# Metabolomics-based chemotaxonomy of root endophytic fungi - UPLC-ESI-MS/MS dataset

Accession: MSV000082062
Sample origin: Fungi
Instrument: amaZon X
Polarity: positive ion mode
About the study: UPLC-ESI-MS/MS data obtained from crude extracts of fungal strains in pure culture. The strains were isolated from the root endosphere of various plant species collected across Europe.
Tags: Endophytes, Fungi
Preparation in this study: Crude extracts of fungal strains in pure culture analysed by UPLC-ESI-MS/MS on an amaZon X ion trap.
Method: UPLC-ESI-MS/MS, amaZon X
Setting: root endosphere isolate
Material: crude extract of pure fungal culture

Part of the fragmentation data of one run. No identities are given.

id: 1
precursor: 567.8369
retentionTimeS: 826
m/z (Th),Relative
296.0871,1.000
551.3282,0.858
552.3538,0.262
297.0964,0.128
327.1548,0.126
550.3024,0.109
314.0688,0.109
313.1393,0.072
532.3013,0.062
549.3231,0.051

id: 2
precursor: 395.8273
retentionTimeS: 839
m/z (Th),Relative
311.1789,1.000
377.2327,0.955
269.1672,0.433
378.2908,0.320
312.1935,0.312
293.1954,0.280
251.1833,0.202
325.1642,0.178
307.2078,0.136
283.1364,0.128

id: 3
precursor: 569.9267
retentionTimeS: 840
m/z (Th),Relative
296.0877,1.000
452.2469,0.876
523.1943,0.308
297.1024,0.198
267.1021,0.165
505.1640,0.158
533.7161,0.145
453.2636,0.144
534.1034,0.130
533.3981,0.109

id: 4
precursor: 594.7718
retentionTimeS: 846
m/z (Th),Relative
296.0802,1.000
578.2527,0.568
560.3020,0.349
298.0946,0.250
558.3207,0.247
531.2785,0.177
267.0542,0.175
540.3036,0.134
280.1355,0.122
478.2087,0.110

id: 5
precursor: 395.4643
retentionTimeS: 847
m/z (Th),Relative
377.2915,1.000
311.2131,0.831
269.1180,0.415
293.1766,0.336
307.1805,0.203
251.1030,0.182
325.2587,0.144
335.1816,0.126
349.1596,0.118
211.0487,0.118

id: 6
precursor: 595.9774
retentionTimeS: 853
m/z (Th),Relative
296.0768,1.000
578.2635,0.540
576.2672,0.452
298.1195,0.338
558.2615,0.328
577.3185,0.272
314.1035,0.250
311.2580,0.228
560.2815,0.198
579.3157,0.193

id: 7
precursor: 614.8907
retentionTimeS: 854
m/z (Th),Relative
334.0626,1.000
336.0980,0.248
335.1037,0.126
352.0388,0.077
595.2712,0.075
536.2365,0.051
415.1430,0.047
598.4095,0.041
410.2407,0.036
331.0771,0.035

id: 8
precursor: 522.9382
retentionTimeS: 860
m/z (Th),Relative
298.2969,1.000
270.3213,0.856
299.2920,0.206
271.2755,0.119
296.3627,0.084
268.2675,0.038
300.3213,0.030

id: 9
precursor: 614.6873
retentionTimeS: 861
m/z (Th),Relative
357.0166,1.000
357.9914,0.902
334.0286,0.626
355.9941,0.552
597.2993,0.393
336.1117,0.381
595.3026,0.323
335.0956,0.310
359.0170,0.281
596.3452,0.275

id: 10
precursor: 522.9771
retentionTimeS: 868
m/z (Th),Relative
298.3124,1.000
270.3003,0.859
299.3476,0.236
255.0641,0.165
271.2366,0.132
487.2425,0.077
335.0861,0.073
477.3271,0.070
384.1781,0.063
465.3264,0.062

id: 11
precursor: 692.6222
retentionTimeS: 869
m/z (Th),Relative
336.0882,1.000
379.3175,0.324
571.3097,0.236
337.0513,0.113
572.3862,0.068
380.2546,0.049
236.0161,0.048
573.3687,0.025

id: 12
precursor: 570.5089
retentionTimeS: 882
m/z (Th),Relative
296.0989,1.000
513.2916,0.173
297.0813,0.144
314.1258,0.076
457.1064,0.047
514.3676,0.044
184.0472,0.034
554.3898,0.023
371.1172,0.021
